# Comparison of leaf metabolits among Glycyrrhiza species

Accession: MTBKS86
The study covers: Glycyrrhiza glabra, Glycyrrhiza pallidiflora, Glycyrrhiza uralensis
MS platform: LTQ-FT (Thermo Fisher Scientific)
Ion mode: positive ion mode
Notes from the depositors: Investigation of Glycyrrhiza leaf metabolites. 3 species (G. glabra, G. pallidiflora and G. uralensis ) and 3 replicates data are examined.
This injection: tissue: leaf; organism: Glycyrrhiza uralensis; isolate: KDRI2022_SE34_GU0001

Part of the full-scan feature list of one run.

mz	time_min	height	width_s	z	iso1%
609.291	5.03	1.1e6	11	-	-
609.267	5.03	1.5e5	11	-	-
609.281	5.28	1.3e5	27	-	-
542.732	5.64	2.3e5	12	-	-
374.809	5.66	2.3e5	13	-	-
626.694	5.66	1.9e5	12	1	10
710.656	5.66	1.5e5	12	1	23
544.730	5.66	1.4e5	13	-	-
290.847	5.69	3.0e5	13	1	4
458.771	5.69	2.0e5	13	1	7
206.886	5.69	1.1e5	7	-	-
564.214	6.07	2.0e5	9	1	28
504.193	6.10	1.9e5	11	1	22
490.177	6.10	1.0e5	11	1	23
527.159	6.27	1.9e5	9	1	16
522.204	6.30	1.5e5	15	1	21
360.150	6.32	5.3e5	5	1	6
365.105	6.32	2.4e5	7	-	-
381.080	6.32	1.4e5	5	1	12
519.179	6.32	1.2e5	7	-	-
707.223	6.36	3.0e5	18	1	22
325.113	6.39	2.4e5	10	1	12
381.080	6.39	1.4e5	13	1	12
360.150	6.42	7.4e5	15	1	2
360.141	6.42	1.4e5	18	1	14
360.155	6.42	1.1e5	17	1	15
702.268	6.44	3.0e5	17	1	21
1044.385	6.44	1.6e5	15	1	44
361.154	6.47	1.0e5	17	1	17
458.187	6.49	1.0e5	8	1	16
264.072	6.52	2.9e5	9	1	11
264.072	6.58	2.1e5	7	1	16
623.215	6.58	1.9e5	10	1	15
628.170	6.58	1.6e5	12	1	22
275.103	6.66	1.8e5	8	-	-
471.096	6.80	2.1e5	19	1	18
247.043	6.80	1.1e5	24	1	10
457.117	6.86	1.5e5	10	1	16
662.215	7.02	4.0e5	9	1	22
667.170	7.02	2.0e5	9	1	25
378.036	7.16	1.5e5	33	1	15
235.181	7.41	9.7e4	21	-	-
376.038	7.46	1.3e5	139	1	20
376.038	9.94	1.1e5	33	1	19
376.038	11.91	1.1e5	22	1	21
376.038	12.21	1.1e5	20	1	4
376.038	13.01	1.1e5	38	-	-
376.038	13.09	1.2e5	13	1	18
376.038	13.35	1.1e5	30	-	-
321.099	13.56	1.2e5	9	-	-
641.192	13.56	1.0e5	9	1	18
376.038	14.11	1.1e5	32	-	-
376.038	14.32	1.2e5	20	1	21
376.038	15.24	1.2e5	60	-	-
376.038	16.95	1.3e5	49	1	20
235.181	17.53	9.9e4	5	1	19
395.059	17.56	9.9e4	8	1	19
378.037	17.63	1.5e5	6	-	-
235.181	17.75	1.1e5	33	-	-
595.145	18.08	2.5e5	15	1	45
376.038	18.21	1.5e5	60	1	23
235.181	18.51	1.0e5	6	-	-
376.038	18.63	1.6e5	15	-	-
235.181	18.76	9.9e4	6	1	4
376.038	18.96	1.7e5	19	1	18
235.181	18.96	1.2e5	44	-	-
395.059	18.98	1.5e5	15	1	17
378.037	19.13	1.5e5	6	-	-
376.040	19.13	1.5e5	6	-	-
395.059	19.16	1.6e5	10	1	19
390.104	19.16	1.2e5	24	1	13
767.130	19.16	1.2e5	20	1	40
595.146	19.28	1.1e5	13	1	39
376.040	19.31	1.6e5	6	1	17
235.182	19.31	1.1e5	7	-	-
235.181	19.50	1.0e5	6	-	-
376.040	19.55	1.6e5	6	1	17
347.132	19.68	1.0e5	15	1	16
235.181	19.70	1.1e5	6	1	16
378.037	19.75	1.5e5	11	1	17
235.181	20.10	1.2e5	59	1	17
235.181	20.37	9.9e4	6	1	27
378.035	20.42	1.7e5	59	-	-
235.181	20.57	1.4e5	38	1	19
235.181	20.61	1.3e5	7	1	20
390.103	20.64	1.5e5	22	-	-
395.059	20.71	1.7e5	20	1	18
235.181	20.71	1.2e5	6	-	-
577.167	20.86	1.4e5	12	1	21
205.097	20.93	1.9e5	13	1	13
573.266	20.95	2.0e5	9	1	22
376.040	21.11	1.7e5	11	1	20
235.181	21.25	1.1e5	4	1	22
376.040	21.30	1.5e5	6	1	2
378.036	21.32	1.8e5	40	-	-
235.181	21.39	1.3e5	7	1	21
376.038	21.42	1.8e5	20	-	-
376.038	21.59	1.5e5	7	-	-
378.035	21.63	1.6e5	18	-	-
875.211	21.63	1.1e5	9	1	38
